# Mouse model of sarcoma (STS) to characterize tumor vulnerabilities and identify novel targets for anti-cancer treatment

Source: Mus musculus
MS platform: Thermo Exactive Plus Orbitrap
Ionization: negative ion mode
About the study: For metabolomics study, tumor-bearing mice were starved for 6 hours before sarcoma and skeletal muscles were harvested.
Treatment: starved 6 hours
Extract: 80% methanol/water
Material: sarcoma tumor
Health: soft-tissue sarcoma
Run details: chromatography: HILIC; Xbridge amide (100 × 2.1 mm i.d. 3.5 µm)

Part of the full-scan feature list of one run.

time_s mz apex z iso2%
112 554.516 1.9e5 - -
112 344.281 1.7e5 - -
112 309.222 1.6e5 - -
112 395.296 1.6e5 1 -
112 438.302 1.3e5 - -
112 333.207 9.2e4 - -
112 439.306 6.3e4 - -
112 201.150 5.9e4 - -
112 267.160 5.5e4 - -
112 253.145 4.6e4 - -
112 463.307 3.7e4 - -
112 127.076 3.7e4 - -
112 225.113 3.2e4 - -
113 421.143 2.8e5 - -
113 135.045 2.7e5 - -
113 171.103 2.5e5 - -
113 599.321 2.3e5 - -
113 619.291 1.9e5 - -
113 410.222 1.9e5 - -
113 514.284 1.8e5 - -
113 230.965 1.7e5 - -
113 242.176 1.5e5 - -
113 524.299 1.4e5 - -
113 423.139 9.3e4 - -
113 243.160 8.9e4 - -
113 329.233 8.9e4 - -
113 117.049 8.6e4 - -
113 369.229 8.5e4 - -
113 161.009 8.2e4 - -
113 568.269 8.2e4 - -
113 522.283 7.8e4 - -
113 188.072 7.6e4 - -
113 317.225 6.4e4 - -
113 201.113 5.4e4 - -
113 135.895 5.2e4 - -
113 127.897 4.5e4 - -
113 183.103 4.4e4 - -
113 362.176 3.9e4 - -
113 343.092 3.7e4 - -
113 379.264 3.3e4 - -
113 111.020 3.1e4 - -
113 132.049 3.1e4 - -
113 181.974 2.9e4 - -
114 117.019 2.6e5 - -
114 136.892 1.4e5 - -
114 129.019 9.6e4 - -
114 116.972 8.5e4 - -
114 157.087 4.3e4 - -
114 165.056 3.5e4 - -
114 169.087 2.6e4 - -
114 164.072 2.4e4 - -
115 172.098 2.5e5 1 -
115 71.014 2.3e5 - -
115 189.004 2.2e5 - -
115 202.108 1.1e5 - -
115 96.970 9.4e4 - -
115 204.066 9.1e4 - -
115 125.900 8.0e4 - -
115 173.118 7.4e4 - -
115 75.009 5.3e4 - -
115 98.025 5.2e4 - -
115 78.959 5.2e4 - -
115 236.093 5.0e4 - -
115 222.027 4.5e4 - -
115 230.997 3.6e4 - -
115 127.040 2.8e4 - -
115 220.065 2.6e4 - -
115 170.082 2.2e4 - -
115 136.040 2.1e4 - -
115 166.025 2.1e4 - -
117 115.040 3.2e5 - -
117 176.981 3.0e5 1 43
117 123.902 2.7e5 - -
117 192.959 2.4e5 - -
117 162.839 2.4e5 - -
117 160.842 2.4e5 - -
117 131.071 2.3e5 - -
117 197.808 1.6e5 - -
117 101.061 1.6e5 - -
117 110.926 1.6e5 - -
117 126.903 1.3e5 - -
117 174.992 1.3e5 - -
117 195.811 1.2e5 - -
117 132.868 1.1e5 - -
117 134.865 8.5e4 - -
117 194.956 8.4e4 - -
117 199.805 7.9e4 - -
117 168.914 7.7e4 - -
117 164.836 6.5e4 - -
117 112.988 6.4e4 - -
117 164.840 6.3e4 - -
117 261.134 6.3e4 - -
117 256.134 5.9e4 - -
117 206.082 5.8e4 - -
117 254.982 5.5e4 - -
117 134.970 5.5e4 - -
117 74.025 3.9e4 - -
117 232.976 2.5e4 - -
117 220.971 2.2e4 - -
118 146.970 1.5e5 1 43
118 159.015 1.3e5 - -
118 171.015 1.3e5 - -
118 152.937 1.1e5 - -
118 112.923 1.0e5 - -
118 210.942 9.8e4 - -
118 212.939 8.1e4 - -
118 154.934 7.5e4 - -
118 134.884 7.4e4 - -
118 150.948 6.0e4 - -
118 170.911 5.1e4 - -
118 189.008 4.4e4 - -
118 178.874 3.3e4 - -
118 166.835 2.9e4 - -
118 239.958 2.7e4 - -
118 143.071 2.6e4 - -
118 108.996 1.9e4 - -
119 159.905 2.8e5 - -
119 247.014 1.2e5 - -
119 261.938 1.1e5 - -
119 130.087 1.1e5 - -
119 184.944 1.0e5 - -
119 231.036 9.3e4 - -
119 186.925 8.8e4 - -
119 162.842 8.6e4 - -
119 171.889 7.2e4 - -
119 200.922 6.1e4 - -
119 222.969 5.7e4 - -
119 116.072 5.7e4 - -
119 206.992 5.5e4 - -
119 173.886 5.4e4 - -
119 174.839 5.1e4 - -
119 162.948 4.8e4 - -
119 172.842 4.5e4 - -
119 347.040 3.2e4 - -
119 118.969 3.1e4 - -
119 164.964 2.8e4 - -
119 156.991 2.7e4 - -
120 178.051 1.8e5 - -
120 259.941 1.5e5 - -
120 158.082 1.3e5 - -
120 146.983 1.3e5 - -
120 171.027 9.9e4 - -
120 88.041 8.3e4 - -
120 237.961 5.1e4 - -
120 239.033 4.7e4 - -
120 237.002 4.6e4 - -
120 286.960 4.2e4 - -
120 188.093 3.5e4 - -
120 250.996 3.5e4 - -
120 186.941 3.5e4 - -
120 263.935 3.4e4 - -
120 167.017 3.1e4 - -
120 220.996 2.9e4 - -
120 261.047 2.7e4 - -
120 281.265 2.7e4 - -
120 238.999 2.6e4 - -
120 582.547 2.0e4 - -
120 132.900 1.8e4 - -
120 134.897 1.2e4 - -
121 144.870 2.6e5 - -
121 388.307 1.1e5 - -
121 223.977 8.8e4 - -
121 119.947 6.8e4 - -
121 747.520 6.2e4 1 -
121 190.054 4.7e4 - -
121 148.980 4.4e4 - -
121 358.320 3.5e4 - -
121 223.997 3.2e4 - -
121 252.980 2.6e4 - -
121 121.944 2.5e4 - -
121 324.291 2.4e4 - -
121 349.254 2.3e4 - -
123 89.021 3.1e5 - -
123 384.312 2.5e5 1 -
123 129.019 1.1e5 - -
123 360.268 7.2e4 - -
123 89.015 6.5e4 - -
123 201.038 5.0e4 - -
123 70.817 3.8e4 - -
123 361.271 3.2e4 - -
123 150.887 3.1e4 - -
123 152.884 2.9e4 - -
123 126.031 2.3e4 - -
123 738.348 2.0e4 - -
123 268.801 1.9e4 - -
123 699.499 1.5e4 - -
123 89.576 1.5e4 - -
123 275.918 1.4e4 - -
124 301.254 1.7e5 1 -
124 389.291 1.5e5 1 -
124 415.307 1.4e5 1 -
124 283.248 8.2e4 - -
124 319.241 5.3e4 - -
124 391.263 4.4e4 - -
124 285.020 4.3e4 - -
124 225.974 3.6e4 - -
124 365.247 3.5e4 - -
124 79.957 3.0e4 - -
124 283.285 2.6e4 - -
124 166.011 2.4e4 - -
124 262.784 1.8e4 - -
125 136.877 7.1e4 - -
125 114.056 3.7e4 - -
125 181.000 3.4e4 - -
125 268.031 2.7e4 - -
125 389.311 2.4e4 - -
126 208.986 3.1e5 1 36
126 205.035 2.5e5 - -
126 178.000 1.4e5 - -
126 96.922 1.3e5 - -
126 112.988 1.2e5 - -
126 186.046 9.2e4 - -
126 138.875 8.3e4 - -
126 145.014 6.0e4 - -
126 135.990 5.0e4 - -
126 263.041 4.3e4 - -
126 124.988 4.0e4 - -
126 321.238 2.1e4 - -
126 167.035 1.8e4 - -
126 461.088 1.7e4 - -
126 94.030 1.4e4 - -
126 214.988 9.9e3 - -
127 173.009 3.6e5 1 -
127 71.014 3.5e5 - -
127 80.917 2.7e5 - -
127 148.864 1.1e5 - -
127 198.925 8.4e4 - -
127 298.990 6.5e4 - -
127 176.039 3.0e4 - -
127 150.860 1.8e4 - -
127 236.005 1.5e4 - -
128 218.103 2.4e5 - -
128 181.051 9.4e4 - -
128 140.872 3.1e4 - -
128 83.014 2.9e4 - -
128 222.077 2.2e4 - -
128 263.059 2.0e4 - -
128 110.976 1.7e4 - -
128 222.011 1.7e4 - -
128 182.936 9.3e3 - -
128 146.022 9.2e3 - -
131 124.007 3.7e5 - -
131 187.098 1.1e5 - -
131 283.251 3.7e4 - -
131 434.321 2.7e4 - -
131 283.243 2.6e4 - -
131 389.303 2.4e4 - -
131 192.034 8.6e3 - -
132 309.280 3.7e5 - -
132 80.917 3.1e5 - -
132 372.312 2.1e5 1 -
132 386.354 1.1e5 1 -
132 386.294 3.9e4 - -
132 244.012 3.7e4 - -
132 79.957 3.3e4 - -
132 89.006 3.2e4 - -
132 277.156 2.8e4 - -
132 267.081 1.7e4 - -
132 113.055 1.6e4 - -
132 373.297 9.2e3 - -
132 104.018 8.1e3 - -
133 89.052 8.8e4 - -
133 386.349 8.1e4 - -
133 386.307 5.6e4 - -
134 145.051 2.8e5 - -
134 433.317 9.4e4 - -
134 738.347 3.0e4 - -
134 142.051 2.2e4 - -
134 99.045 8.9e3 - -
136 409.273 7.7e4 1 36
136 310.283 7.7e4 - -
136 283.083 6.6e4 1 -
136 96.584 4.8e4 - -
136 459.336 4.6e4 - -
136 610.580 4.4e4 1 -
136 414.323 2.9e4 - -
136 329.270 2.8e4 - -
136 137.024 2.8e4 - -
136 229.997 2.1e4 - -
136 269.067 1.9e4 - -
136 335.296 1.9e4 - -
136 90.572 1.8e4 - -
136 113.024 1.4e4 - -
136 188.101 1.4e4 - -
136 174.023 1.4e4 - -
136 179.055 8.5e3 - -
136 461.333 8.1e3 - -
137 293.033 1.5e5 - -
137 181.051 7.9e4 - -
137 423.327 5.8e4 1 -
137 137.036 5.1e4 - -
137 483.380 3.6e4 - -
137 125.900 3.3e4 - -
137 420.348 3.0e4 1 -
137 191.020 2.4e4 - -
137 93.046 2.2e4 - -
137 185.155 1.8e4 - -
137 396.304 1.5e4 - -
138 158.061 3.4e5 1 -
138 297.280 8.4e4 1 -
138 172.142 2.7e4 - -
138 313.079 1.8e4 - -
138 341.095 1.6e4 - -
139 89.015 1.2e5 - -
139 144.067 3.4e4 - -
139 197.973 1.7e4 - -
140 89.033 7.9e4 - -
140 417.323 7.5e4 1 -
142 89.052 1.1e5 - -
142 461.348 8.5e4 1 -
142 323.296 2.2e4 - -
142 125.946 1.7e4 - -
143 108.902 9.4e4 - -
143 70.946 8.2e4 - -
143 72.943 8.0e4 - -
143 140.976 6.8e4 - -
143 393.278 6.6e4 1 37
143 142.973 5.9e4 - -
143 87.973 4.9e4 - -
143 79.957 4.6e4 - -
143 195.976 3.3e4 - -
143 89.970 3.0e4 - -
143 193.979 2.8e4 - -
143 144.970 1.7e4 - -
143 74.940 1.4e4 - -
144 89.034 2.0e5 - -
144 110.899 5.6e4 - -
144 126.003 2.7e4 - -
144 223.977 2.5e4 - -
144 534.355 2.4e4 - -
144 230.965 2.1e4 - -
144 188.093 1.9e4 - -
144 128.035 8.7e3 - -
145 178.018 7.4e4 - -
145 115.921 4.8e4 - -
145 148.980 3.6e4 - -
145 169.017 3.3e4 - -
145 219.107 2.8e4 - -
145 125.900 2.7e4 - -
145 99.926 2.4e4 - -
145 491.358 2.2e4 - -
145 301.043 2.2e4 - -
145 364.290 2.2e4 - -
145 214.988 1.1e4 - -
146 325.184 2.3e5 1 -
146 201.038 2.3e5 - -
146 114.936 2.3e5 - -
146 311.169 2.2e5 1 -
146 88.997 1.9e5 - -
146 95.952 1.7e5 - -
146 152.002 1.5e5 - -
146 155.002 1.2e5 - -
146 146.983 1.1e5 - -
146 339.200 8.5e4 1 -
146 165.019 8.0e4 - -
146 297.153 7.9e4 1 -
146 701.516 7.7e4 1 -
146 125.929 7.2e4 - -
146 153.982 7.2e4 - -
146 199.038 5.7e4 - -
146 117.929 5.7e4 - -
146 168.022 3.5e4 - -
146 675.500 3.2e4 - -
146 751.532 3.2e4 1 -
146 82.954 3.1e4 - -
146 171.028 2.8e4 - -
146 89.002 2.8e4 - -
146 135.031 2.6e4 - -
146 414.359 2.6e4 - -
146 110.976 2.3e4 - -
146 217.012 1.7e4 - -
146 377.283 1.0e4 - -
146 172.992 9.4e3 - -
146 699.499 8.5e3 - -
148 773.537 4.6e4 1 -
148 223.997 3.9e4 - -
148 106.981 3.1e4 - -
148 89.109 2.6e4 - -
148 147.066 2.6e4 - -
148 130.051 2.2e4 - -
148 196.024 1.2e4 - -
148 133.992 9.7e3 - -
149 79.957 8.2e4 - -
149 136.863 2.7e4 - -
149 444.370 2.6e4 - -
149 153.992 2.1e4 - -
149 215.023 1.1e4 - -
149 71.015 1.0e4 - -
149 116.035 9.6e3 - -
150 94.981 2.1e5 - -
150 300.040 2.0e5 - -
150 72.993 7.7e4 - -
150 311.296 7.0e4 - -
150 167.013 5.2e4 - -
150 198.024 3.7e4 - -
150 158.912 3.5e4 - -
150 742.333 2.9e4 - -
150 655.274 2.2e4 - -
150 254.080 9.8e3 - -
151 168.014 2.3e5 - -
